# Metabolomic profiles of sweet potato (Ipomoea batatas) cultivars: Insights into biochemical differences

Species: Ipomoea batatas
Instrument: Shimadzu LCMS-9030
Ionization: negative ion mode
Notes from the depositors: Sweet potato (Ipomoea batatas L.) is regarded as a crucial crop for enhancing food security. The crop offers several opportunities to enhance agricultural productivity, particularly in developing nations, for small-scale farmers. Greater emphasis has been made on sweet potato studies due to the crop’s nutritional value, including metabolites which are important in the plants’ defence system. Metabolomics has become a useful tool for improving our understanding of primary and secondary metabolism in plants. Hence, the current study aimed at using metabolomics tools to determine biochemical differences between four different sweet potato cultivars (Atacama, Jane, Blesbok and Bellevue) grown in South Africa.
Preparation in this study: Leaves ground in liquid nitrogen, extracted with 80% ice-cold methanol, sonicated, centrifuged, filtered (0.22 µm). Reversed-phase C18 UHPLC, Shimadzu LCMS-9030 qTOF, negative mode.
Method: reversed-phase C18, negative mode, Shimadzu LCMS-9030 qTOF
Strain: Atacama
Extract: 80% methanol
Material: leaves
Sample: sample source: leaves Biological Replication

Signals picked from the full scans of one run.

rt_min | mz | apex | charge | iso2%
7.70 | 423.2034 | 2.8e3 | - | -
7.71 | 509.2895 | 1.1e3 | - | -
7.71 | 433.3462 | 2.1e3 | - | -
7.71 | 423.1480 | 1.5e3 | - | -
7.71 | 473.3078 | 1.2e3 | - | -
7.73 | 461.2684 | 2.7e3 | - | -
7.73 | 421.3381 | 1.1e3 | - | -
7.75 | 423.1808 | 1.5e3 | - | -
7.75 | 256.1869 | 1.3e3 | - | -
7.75 | 256.1795 | 1.8e3 | - | -
7.76 | 485.3282 | 1.6e3 | - | -
7.76 | 607.2578 | 4.1e3 | 1 | -
7.76 | 583.3170 | 1.8e3 | - | -
7.76 | 599.3214 | 1.2e3 | - | -
7.78 | 423.6261 | 2.6e3 | - | -
7.78 | 424.4081 | 1.3e3 | - | -
7.78 | 423.8683 | 1.2e3 | - | -
7.79 | 423.6105 | 1.5e3 | - | -
7.79 | 449.4148 | 1.1e3 | - | -
7.80 | 423.2094 | 1.6e3 | - | -
7.81 | 874.5321 | 1.9e3 | 1 | -
7.82 | 547.2451 | 2.4e3 | - | -
7.82 | 423.4002 | 1.5e3 | - | -
7.82 | 589.1859 | 1.3e3 | - | -
7.82 | 519.2617 | 1.2e3 | - | -
7.82 | 617.1818 | 1.4e3 | - | -
7.82 | 922.5289 | 1.4e3 | - | -
7.83 | 375.1350 | 1.2e3 | - | -
7.83 | 449.8869 | 1.0e3 | - | -
7.83 | 384.1613 | 2.0e3 | - | -
7.83 | 653.2307 | 1.2e3 | - | -
7.83 | 443.1698 | 1.2e3 | - | -
7.83 | 449.9944 | 1.1e3 | - | -
7.83 | 594.3970 | 3.7e3 | 1 | -
7.83 | 899.5435 | 2.2e3 | 1 | -
7.83 | 590.1945 | 1.8e3 | - | -
7.83 | 652.4018 | 1.1e3 | - | -
7.84 | 585.2439 | 2.7e3 | 1 | -
7.84 | 921.5258 | 2.6e3 | - | -
7.84 | 449.7813 | 1.8e3 | - | -
